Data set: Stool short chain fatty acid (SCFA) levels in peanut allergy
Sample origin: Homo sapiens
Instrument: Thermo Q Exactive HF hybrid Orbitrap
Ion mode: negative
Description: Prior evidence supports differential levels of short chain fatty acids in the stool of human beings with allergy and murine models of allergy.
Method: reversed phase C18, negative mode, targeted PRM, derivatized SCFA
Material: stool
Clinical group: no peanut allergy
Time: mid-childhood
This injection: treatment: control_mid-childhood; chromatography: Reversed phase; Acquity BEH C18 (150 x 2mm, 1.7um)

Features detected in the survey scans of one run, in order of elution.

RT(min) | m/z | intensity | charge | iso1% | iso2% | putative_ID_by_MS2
4.15 | 287.9060 | 2.5e4 | - | - | - |
4.15 | 325.9013 | 3.7e4 | - | - | - |
4.15 | 241.8920 | 8.1e4 | - | - | - |
4.15 | 331.9327 | 7.4e4 | - | - | - |
4.15 | 271.9213 | 6.6e4 | - | - | - |
4.15 | 301.9184 | 3.7e4 | - | - | - |
4.15 | 195.8104 | 2.9e4 | - | - | - |
4.16 | 237.9302 | 6.1e4 | - | - | - |
4.16 | 279.9549 | 2.7e4 | - | - | - |
4.16 | 371.9012 | 1.8e5 | - | - | - |
4.16 | 205.8393 | 1.3e5 | - | - | - |
4.16 | 349.9377 | 6.9e4 | - | - | - |
4.16 | 309.8797 | 3.9e4 | - | - | - |
4.16 | 307.8907 | 3.1e4 | - | - | - |
4.16 | 309.8703 | 3.0e4 | - | - | - |
4.16 | 282.9498 | 2.4e4 | - | - | - |
4.17 | 303.9138 | 4.9e5 | 1 | 5 | 3 |
4.17 | 285.9088 | 4.3e5 | - | - | - |
4.17 | 281.9502 | 3.6e5 | 1 | 5 | - |
4.17 | 353.8963 | 1.3e5 | - | - | - |
4.17 | 178.9772 | 7.4e4 | - | - | - |
4.17 | 343.9062 | 6.1e4 | - | - | - |
4.17 | 233.9467 | 4.8e4 | - | - | - |
4.17 | 273.9186 | 2.7e4 | - | - | - |
4.18 | 277.8213 | 2.6e4 | - | - | - |
4.18 | 273.8274 | 7.4e4 | - | - | - |
4.18 | 235.9441 | 6.4e4 | - | - | - |
4.18 | 421.8839 | 4.4e4 | - | - | - |
4.18 | 361.8726 | 4.2e4 | - | - | - |
4.29 | 215.0095 | 9.7e4 | - | - | - |
4.35 | 375.8782 | 2.6e4 | - | - | - |
4.36 | 327.9741 | 2.9e4 | - | - | - |
4.40 | 226.9178 | 2.4e4 | - | - | - |
4.45 | 289.0720 | 2.3e4 | - | - | - |
4.53 | 300.0678 | 2.7e4 | - | - | - |
4.57 | 408.1893 | 2.4e4 | - | - | - |
4.59 | 227.9816 | 4.5e4 | - | - | - |
4.62 | 470.2525 | 2.8e4 | - | - | - |
4.71 | 441.0132 | 3.2e4 | 1 | 20 | 101 |
4.71 | 254.0975 | 5.0e4 | 1 | 13 | - |
4.71 | 368.0906 | 2.9e4 | - | - | - |
4.73 | 251.0786 | 2.8e4 | - | - | - |
4.74 | 210.0517 | 5.2e4 | - | - | - |
4.78 | 229.9876 | 2.9e4 | - | - | - |
4.93 | 337.1157 | 1.2e5 | 1 | 14 | - |
5.05 | 360.1053 | 1.2e5 | 1 | 15 | - |
5.05 | 428.0926 | 3.0e4 | 1 | 19 | - |
5.17 | 210.8837 | 1.2e5 | - | - | - |
5.17 | 212.8817 | 6.3e4 | - | - | - |
5.17 | 230.7662 | 2.8e4 | - | - | - |
5.18 | 264.0762 | 3.0e4 | - | - | - |
5.19 | 263.0787 | 2.0e6 | 1 | 11 | 1 |
5.19 | 377.0718 | 2.9e5 | 1 | 15 | 1 |
5.19 | 331.0663 | 1.8e5 | 1 | 15 | - |
5.19 | 197.0755 | 5.6e4 | - | - | - |
5.19 | 399.0537 | 4.6e4 | - | - | - |
5.19 | 326.0745 | 4.3e4 | 1 | 13 | - |
5.19 | 408.0014 | 4.2e4 | - | - | - |
5.19 | 359.9696 | 2.3e4 | - | - | - |
5.19 | 299.0554 | 4.3e4 | 1 | 14 | 35 |
5.25 | 197.0755 | 6.0e4 | - | - | - |
5.27 | 360.1053 | 1.3e5 | 1 | 16 | - |
5.27 | 428.0925 | 4.7e4 | 1 | 14 | - |
5.28 | 206.0568 | 2.4e4 | - | - | - |
5.30 | 205.9355 | 5.0e4 | - | - | - |
5.35 | 420.2734 | 2.9e4 | 1 | 21 | - |
5.37 | 268.1133 | 2.7e4 | 1 | 18 | - |
5.38 | 382.1063 | 2.4e4 | 1 | 18 | - |
5.44 | 294.1099 | 1.6e5 | 1 | 15 | - |
5.44 | 408.1028 | 1.1e5 | 1 | 16 | - |
5.44 | 340.1152 | 6.8e4 | 1 | 17 | - |
5.48 | 224.0675 | 5.5e5 | 1 | 10 | - |
5.48 | 338.0609 | 2.1e5 | 1 | 13 | - |
5.48 | 292.0554 | 3.0e4 | 1 | 14 | - |
5.53 | 180.0408 | 2.3e6 | 1 | 8 | - |
5.53 | 197.9019 | 4.4e4 | - | - | - |
5.54 | 295.0378 | 5.8e4 | - | - | - |
5.54 | 248.0290 | 5.3e4 | - | - | - |
5.54 | 276.9322 | 4.9e4 | - | - | - |
5.54 | 181.0379 | 2.4e4 | - | - | - |
5.54 | 216.0178 | 5.6e4 | - | - | - |
5.54 | 155.8733 | 3.0e4 | - | - | - |
5.55 | 294.0347 | 5.8e5 | - | - | - |
5.56 | 243.0371 | 3.9e4 | - | - | - |
5.56 | 278.9301 | 2.8e4 | - | - | - |
5.58 | 238.0832 | 6.5e4 | 1 | 12 | - |
5.59 | 352.0766 | 3.2e4 | 1 | 15 | - |
5.59 | 252.0626 | 2.4e6 | 1 | 12 | 1 | C10H10N3O5-
5.59 | 388.0379 | 4.7e4 | 1 | 18 | - |
5.59 | 342.0322 | 4.3e4 | 1 | 9 | - |
5.59 | 428.0925 | 3.5e4 | 1 | 17 | - |
5.59 | 366.0557 | 2.9e4 | - | - | - |
5.59 | 320.0502 | 3.1e5 | 1 | 13 | - |
5.59 | 314.0997 | 4.3e4 | 1 | 14 | - |
5.59 | 253.0600 | 2.8e4 | - | - | - |
5.60 | 310.0215 | 4.7e4 | 1 | 12 | 31 |
5.69 | 270.1259 | 6.1e4 | - | - | - |
5.72 | 232.9147 | 3.4e4 | - | - | - |
5.72 | 261.0751 | 2.3e4 | - | - | - |
5.72 | 232.7638 | 3.2e4 | - | - | - |
5.73 | 194.1038 | 5.5e4 | - | - | - |
5.73 | 153.0519 | 4.6e4 | - | - | - |
5.73 | 313.0730 | 3.7e4 | - | - | - |
5.73 | 199.0758 | 3.2e4 | - | - | - |
5.74 | 238.9315 | 5.8e4 | - | - | - |
5.74 | 287.1079 | 4.7e4 | - | - | - |
5.74 | 327.1393 | 3.5e4 | - | - | - |
5.74 | 311.0691 | 3.4e6 | - | - | - |
5.74 | 243.0814 | 3.4e5 | 1 | 14 | - |
5.74 | 265.0636 | 1.3e5 | 1 | 16 | - |
5.74 | 395.1594 | 8.7e4 | - | - | - |
5.74 | 178.9772 | 7.4e4 | - | - | - |
5.74 | 295.0435 | 4.8e4 | - | - | - |
5.74 | 299.0012 | 4.3e4 | - | - | - |
5.74 | 197.0753 | 3.3e7 | 1 | 9 | 1 |
5.74 | 233.0525 | 1.3e6 | 1 | 10 | 36 |
5.74 | 198.0726 | 3.4e5 | - | - | - |
5.74 | 260.0717 | 2.8e5 | - | - | - |
5.74 | 409.9862 | 1.6e5 | 1 | 10 | - |
5.74 | 341.9985 | 1.2e5 | - | - | - |
5.74 | 295.0529 | 6.9e4 | - | - | - |
5.74 | 431.1361 | 3.5e4 | - | - | - |
5.75 | 178.0251 | 5.3e4 | - | - | - |
5.75 | 294.9745 | 4.2e4 | - | - | - |
5.75 | 197.8118 | 3.6e4 | - | - | - |
5.75 | 234.7614 | 2.9e4 | - | - | - |
5.75 | 293.9669 | 1.2e5 | - | - | - |
5.75 | 295.9645 | 7.9e4 | - | - | - |
5.75 | 154.0693 | 4.1e4 | - | - | - |
5.75 | 231.0371 | 3.8e4 | - | - | - |
5.75 | 303.9956 | 3.5e4 | - | - | - |
5.75 | 151.0504 | 3.1e4 | - | - | - |
5.75 | 296.9724 | 2.8e4 | - | - | - |
5.76 | 312.0724 | 3.9e5 | - | - | - |
5.76 | 196.0693 | 3.5e5 | - | - | - |
5.76 | 232.0307 | 1.6e5 | 1 | 8 | - |
5.76 | 164.9467 | 1.1e5 | - | - | - |
5.76 | 240.0625 | 1.0e5 | 1 | 12 | - |
5.76 | 257.0528 | 9.0e4 | 1 | 12 | - |
5.76 | 153.0519 | 6.3e4 | - | - | - |
5.76 | 392.1408 | 5.9e4 | 1 | 24 | - |
5.76 | 152.0456 | 5.6e4 | - | - | - |
5.76 | 262.0447 | 4.7e4 | - | - | - |
5.76 | 292.0343 | 2.4e4 | - | - | - |
5.76 | 297.9620 | 2.3e4 | - | - | - |
5.76 | 194.0568 | 1.3e7 | 1 | 9 | 1 |
5.76 | 309.0536 | 1.4e5 | 1 | 13 | - |
5.76 | 195.0539 | 1.3e5 | 1 | 11 | - |
5.76 | 406.9673 | 5.0e4 | - | - | - |
5.76 | 168.9886 | 5.0e4 | - | - | - |
5.76 | 196.3429 | 2.9e4 | - | - | - |
5.76 | 331.9699 | 2.4e4 | - | - | - |
5.77 | 338.9796 | 5.4e4 | - | - | - |
5.77 | 200.0827 | 2.9e4 | - | - | - |
5.78 | 290.9480 | 4.8e4 | - | - | - |
5.78 | 310.0626 | 3.9e4 | - | - | - |
5.78 | 292.9458 | 2.8e4 | - | - | - |
5.78 | 308.0503 | 1.3e6 | - | - | - | C10H9F3N3O5-
5.78 | 330.0945 | 7.8e5 | 1 | 13 | 1 |
5.78 | 230.0336 | 4.8e5 | - | - | - |
5.78 | 206.0566 | 2.8e5 | 1 | 11 | - |
5.78 | 284.0890 | 2.5e5 | 1 | 18 | - |
5.78 | 197.1253 | 1.7e5 | - | - | - |
5.78 | 320.0656 | 1.2e5 | 1 | 13 | 32 |
5.78 | 212.9789 | 8.6e4 | - | - | - |
5.78 | 347.0847 | 3.4e4 | - | - | - |
5.79 | 398.0819 | 2.4e5 | 1 | 17 | - |
5.81 | 215.0094 | 5.8e4 | - | - | - |
5.81 | 197.0244 | 4.4e4 | - | - | - |
5.82 | 454.2577 | 3.7e4 | 1 | 29 | - |
5.84 | 401.1710 | 2.8e4 | - | - | - |
5.85 | 305.0643 | 3.0e4 | - | - | - |
5.89 | 252.0990 | 6.4e4 | 1 | 13 | - |
5.91 | 366.0921 | 2.5e4 | 1 | 21 | - |
6.00 | 410.0821 | 4.3e4 | 1 | 12 | - |
6.00 | 342.0945 | 2.9e4 | 1 | 13 | - |
6.00 | 296.0890 | 2.6e4 | - | - | - |
6.04 | 398.0820 | 2.5e5 | 1 | 14 | - |
6.05 | 284.0891 | 1.9e5 | 1 | 12 | - |
6.05 | 320.0657 | 3.3e4 | 1 | 16 | 34 |
6.05 | 330.0946 | 4.1e4 | 1 | 14 | - |
6.09 | 233.9536 | 1.3e5 | 1 | 7 | 9 |
6.13 | 356.1103 | 2.5e4 | - | - | - |
6.14 | 353.1470 | 3.2e4 | 1 | 18 | - |
6.15 | 296.0890 | 3.6e4 | 1 | 17 | - |
6.19 | 344.1102 | 7.8e4 | 1 | 15 | - |
6.19 | 412.0978 | 4.5e4 | 1 | 15 | - |
6.20 | 419.0129 | 2.7e4 | 1 | 14 | 88 |
6.20 | 321.1141 | 4.9e4 | 1 | 19 | - |
6.21 | 171.0656 | 2.7e4 | - | - | - |
6.25 | 257.0681 | 1.9e5 | 1 | 13 | - |
6.25 | 371.0612 | 1.2e5 | 1 | 15 | - |
6.25 | 353.9590 | 3.1e4 | - | - | - |
6.25 | 355.9567 | 2.3e4 | - | - | - |
6.30 | 278.1148 | 1.0e5 | 1 | 14 | - |
6.30 | 392.1081 | 4.9e4 | 1 | 16 | - |
6.31 | 294.1291 | 2.4e4 | 1 | 16 | - |
6.31 | 398.1345 | 2.6e4 | 1 | 17 | - |
6.32 | 284.1415 | 3.0e4 | 1 | 19 | - |
6.35 | 282.0734 | 2.4e4 | - | - | - |
